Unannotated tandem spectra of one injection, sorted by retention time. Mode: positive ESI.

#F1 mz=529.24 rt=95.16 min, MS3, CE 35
165.073 56
177.147 76
191.167 68
209.108 117
211.043 47
221.038 63
235.147 65
247.146 100
278.936 45
291.315 393
296.856 50
299.183 46
315.208 141
335.083 581
359.275 44
403.211 999
441.267 122
485.338 191

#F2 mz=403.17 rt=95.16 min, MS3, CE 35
132.842 154
147.205 139
162.979 32
164.932 539
191.164 80
209.045 999
217.126 53
221.191 208
267.058 85
278.849 102
340.993 35
359.340 610

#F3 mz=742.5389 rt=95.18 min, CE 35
601.563 588
602.614 999

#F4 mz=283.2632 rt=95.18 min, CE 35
157.020 43
171.069 51
185.083 85
199.159 105
213.089 76
227.165 71
247.282 208
265.160 999

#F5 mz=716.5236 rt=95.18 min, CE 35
576.439 999
577.517 232

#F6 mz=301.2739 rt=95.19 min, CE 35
133.080 261
162.045 995
191.008 474
202.142 305
255.060 999
265.277 734
270.077 595
281.214 609
283.348 797

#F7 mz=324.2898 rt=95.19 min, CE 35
212.126 31
268.248 999

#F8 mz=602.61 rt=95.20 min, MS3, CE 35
217.478 124
246.315 144
247.119 486
263.300 575
264.269 539
265.332 999
266.324 276
319.358 899
339.325 144
402.945 132
422.660 144
491.783 195
509.429 202
510.744 340
527.533 269
528.596 246
545.723 152
583.834 148

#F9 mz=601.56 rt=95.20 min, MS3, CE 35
199.203 78
217.184 69
244.961 81
247.320 106
249.474 100
251.031 95
261.640 64
263.157 643
265.323 999
287.514 66
301.209 44
319.365 384
337.546 56
339.445 96
387.672 99
509.380 45
527.713 92
545.672 91

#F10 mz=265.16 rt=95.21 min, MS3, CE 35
135.121 33
149.059 40
163.175 64
177.159 47
191.157 38
247.267 999

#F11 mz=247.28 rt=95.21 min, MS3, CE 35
80.863 57
83.117 72
92.966 77
94.870 138
107.091 195
121.056 228
123.183 58
135.135 445
136.992 114
149.093 713
151.071 303
163.144 778
165.049 211
177.161 999
179.265 52
191.166 854
205.120 115
219.236 83

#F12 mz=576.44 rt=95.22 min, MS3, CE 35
163.247 180
176.427 387
204.322 170
208.582 183
239.098 802
240.149 390
245.208 182
246.398 235
263.286 916
264.299 558
266.493 223
301.192 335
313.277 244
319.230 808
320.399 999
484.768 168
501.238 211
502.564 908

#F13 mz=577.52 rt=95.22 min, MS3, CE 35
213.341 235
237.065 372
239.243 263
241.257 118
246.286 404
247.748 116
263.231 206
264.328 999
303.150 99
313.379 222
319.373 143
320.531 330
321.375 363
335.370 116
336.551 101
338.451 107
502.947 119
503.614 147

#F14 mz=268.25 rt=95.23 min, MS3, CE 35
212.157 999
252.231 35

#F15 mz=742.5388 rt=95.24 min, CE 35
601.595 999

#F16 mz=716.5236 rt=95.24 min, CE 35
575.578 999

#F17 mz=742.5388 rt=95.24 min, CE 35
601.562 999
602.592 375

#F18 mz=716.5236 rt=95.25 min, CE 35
575.529 999
576.507 113

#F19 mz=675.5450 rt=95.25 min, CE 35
598.431 110
615.349 37
656.730 45
657.552 999

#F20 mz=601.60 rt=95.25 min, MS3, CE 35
175.225 66
189.207 56
193.180 75
202.934 68
243.088 69
245.230 248
247.194 327
249.154 73
255.158 55
263.241 629
265.334 908
301.340 109
319.369 999
321.209 101
339.298 74
509.643 153
527.640 474
545.638 207

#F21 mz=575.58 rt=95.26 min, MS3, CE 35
175.089 123
213.062 85
217.281 171
221.184 110
239.129 714
245.079 299
249.334 117
263.261 859
295.271 66
297.467 74
301.239 97
313.350 179
319.258 999
335.270 69
361.769 76
389.324 69
483.622 122
501.580 491

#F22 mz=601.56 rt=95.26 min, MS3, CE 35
175.027 221
187.026 78
189.170 127
235.209 136
245.225 106
247.254 338
263.262 521
265.299 999
319.217 986
339.678 72
347.337 143
383.636 68
416.083 114
467.219 98
489.644 75
491.590 231
509.566 243
527.646 424

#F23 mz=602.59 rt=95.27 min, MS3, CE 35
176.933 84
191.169 65
245.375 197
247.082 202
249.332 84
261.136 71
263.278 642
265.325 999
266.407 116
279.151 90
301.475 109
319.387 946
320.319 80
321.352 118
337.671 86
339.378 230
510.715 83
527.637 474

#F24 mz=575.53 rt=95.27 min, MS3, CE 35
163.104 55
165.227 50
175.136 181
189.006 92
191.119 67
203.262 70
205.144 55
221.187 67
239.099 460
245.337 275
263.293 999
277.203 101
283.291 69
301.396 99
313.402 95
319.421 737
501.502 411
519.505 78

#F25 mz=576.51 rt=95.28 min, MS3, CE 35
163.150 40
175.156 104
179.169 55
189.141 75
221.204 73
235.190 41
239.135 466
245.299 228
249.272 53
263.269 999
265.401 69
301.242 161
312.813 49
319.432 739
335.223 62
375.241 55
501.554 395
519.525 45

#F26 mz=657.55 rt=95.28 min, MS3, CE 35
183.782 151
236.212 239
252.301 220
374.187 309
474.217 402
474.874 241
488.734 229
598.190 999
598.930 307

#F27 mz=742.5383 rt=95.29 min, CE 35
601.559 999

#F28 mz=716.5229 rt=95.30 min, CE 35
575.507 999

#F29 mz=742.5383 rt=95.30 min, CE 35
601.522 999
602.519 310

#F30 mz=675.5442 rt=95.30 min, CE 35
598.494 54
656.584 81
657.584 999

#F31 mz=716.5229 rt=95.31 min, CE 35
575.519 999
576.530 65

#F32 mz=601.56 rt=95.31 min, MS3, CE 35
175.256 46
188.984 72
209.037 39
229.202 65
245.274 253
247.213 109
249.344 78
263.221 664
265.330 999
277.631 61
301.269 93
303.536 54
319.399 557
321.399 264
337.459 54
339.446 80
509.467 183
527.536 381

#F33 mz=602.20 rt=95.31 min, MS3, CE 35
175.153 127
177.109 71
189.249 79
193.118 90
235.113 100
245.253 382
247.240 406
263.157 830
265.321 999
303.347 66
319.431 702
321.286 254
337.168 77
339.363 163
509.562 145
527.604 587
545.435 135
546.094 185

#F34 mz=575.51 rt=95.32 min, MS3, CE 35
161.211 81
164.886 137
173.093 92
189.332 135
207.129 101
219.472 74
235.293 173
239.114 658
245.191 248
247.373 71
263.253 999
301.479 152
313.622 80
319.322 434
388.978 75
483.709 119
501.617 383
519.453 156

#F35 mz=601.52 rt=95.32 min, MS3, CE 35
177.205 57
185.056 75
191.050 48
203.162 155
235.231 45
245.410 85
247.224 210
249.247 120
263.328 389
265.172 999
319.251 326
321.359 192
339.423 52
375.797 47
509.396 91
527.598 319
545.280 58
545.891 98

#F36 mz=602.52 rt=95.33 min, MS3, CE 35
245.317 268
246.393 73
247.348 91
249.289 146
263.132 228
264.138 210
265.333 999
266.385 299
283.360 179
301.382 88
319.376 319
320.411 98
339.282 89
482.453 114
510.010 80
527.403 137
528.626 330
546.427 81

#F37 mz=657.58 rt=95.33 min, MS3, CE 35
184.092 119
236.464 44
250.339 140
375.221 46
435.851 44
474.550 312
488.849 44
598.492 999

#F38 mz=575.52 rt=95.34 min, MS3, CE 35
164.904 90
175.122 169
221.424 68
239.081 562
241.275 58
243.293 125
245.198 430
249.260 148
263.254 999
265.362 65
301.254 83
313.328 60
317.582 73
319.270 582
407.460 56
483.724 105
501.533 269
519.599 222

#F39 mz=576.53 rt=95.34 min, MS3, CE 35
172.975 70
175.197 98
177.090 53
189.066 74
199.293 66
205.315 45
221.133 95
239.070 495
241.143 51
245.271 208
263.233 880
297.467 56
301.341 70
313.474 110
319.300 999
483.606 72
501.642 377
557.674 56

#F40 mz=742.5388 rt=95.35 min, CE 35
601.615 999

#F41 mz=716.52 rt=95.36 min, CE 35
575.496 999

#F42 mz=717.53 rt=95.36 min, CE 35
575.492 999
576.587 132

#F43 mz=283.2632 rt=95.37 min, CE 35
157.001 35
171.012 54
185.103 90
199.046 101
213.151 98
227.136 67
247.213 198
265.187 999

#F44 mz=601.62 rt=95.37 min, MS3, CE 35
189.333 148
203.163 89
219.257 88
243.535 59
245.126 195
247.263 244
249.105 190
263.224 748
265.225 999
273.386 61
285.186 62
319.384 545
321.366 139
337.445 70
491.629 60
527.603 435
529.355 73
545.489 150

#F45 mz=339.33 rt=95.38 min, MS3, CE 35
250.795 999

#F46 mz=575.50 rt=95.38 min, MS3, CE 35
174.905 39
179.309 93
188.767 67
191.170 104
221.008 162
238.000 47
239.173 555
241.086 46
245.238 188
259.335 62
263.306 999
301.227 63
313.371 62
319.271 547
361.423 98
483.549 51
501.440 264
520.000 63

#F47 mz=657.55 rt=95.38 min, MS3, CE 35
184.153 53
474.406 230
598.466 999

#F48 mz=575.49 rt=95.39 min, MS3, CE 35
163.290 70
175.155 108
177.035 68
189.199 145
191.106 68
213.088 71
221.063 169
239.091 492
245.343 186
249.260 146
263.284 999
290.935 74
297.358 117
313.194 135
319.401 705
335.249 64
501.554 276
519.551 137

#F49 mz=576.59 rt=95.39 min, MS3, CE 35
163.044 111
175.124 198
177.188 78
189.093 104
201.184 64
217.217 96
239.135 629
241.203 78
245.310 271
249.173 62
257.517 70
263.265 999
301.362 175
313.389 108
317.323 62
319.361 878
335.288 196
501.489 410

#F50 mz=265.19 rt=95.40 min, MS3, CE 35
149.083 51
163.150 57
177.112 67
191.211 42
247.274 999

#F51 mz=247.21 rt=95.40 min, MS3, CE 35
80.936 138
93.135 45
94.954 113
107.066 68
108.966 301
120.876 277
123.070 78
135.020 703
137.037 93
149.140 999
151.151 340
163.123 520
164.965 137
175.290 65
177.172 736
191.098 598
205.226 257
219.524 32

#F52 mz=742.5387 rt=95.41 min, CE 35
601.591 112
603.008 480
603.621 999

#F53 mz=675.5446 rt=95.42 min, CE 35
598.545 121
599.234 39
657.448 999
658.639 124

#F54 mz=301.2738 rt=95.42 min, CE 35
128.082 547
159.184 999
161.158 241
239.283 378

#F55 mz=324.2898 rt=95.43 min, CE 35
212.152 67
268.223 999
269.166 55
283.154 123

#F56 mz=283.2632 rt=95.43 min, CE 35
171.099 32
172.022 30
186.067 33
199.030 39
200.154 65
214.136 64
248.295 180
265.295 64
266.236 999

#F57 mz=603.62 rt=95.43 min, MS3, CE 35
170.872 249
181.275 208
199.962 272
203.022 271
247.173 315
248.124 231
249.366 285
251.226 213
263.188 670
264.394 438
265.329 999
266.351 322
267.449 217
321.422 264
339.383 838
416.436 214
529.762 419
585.711 214

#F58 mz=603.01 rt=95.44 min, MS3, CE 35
189.489 144
190.480 91
221.115 93
231.381 90
245.397 438
247.435 125
263.272 132
264.866 999
265.818 159
267.231 100
274.097 73
306.230 131
319.402 203
320.396 145
321.380 426
528.193 84
529.633 538
547.785 106

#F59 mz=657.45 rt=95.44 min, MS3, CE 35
184.197 218
236.488 52
264.230 35
278.355 59
474.517 312
488.487 46
513.772 42
598.508 999
630.873 115

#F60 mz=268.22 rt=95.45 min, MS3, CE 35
212.118 999
252.185 87

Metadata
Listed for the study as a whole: food metagenome, blank sample
MS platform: LTQ-FT (Thermo Fisher Scientific)
Sample: food: Cheeses (processed); organism: food metagenome
Dataset: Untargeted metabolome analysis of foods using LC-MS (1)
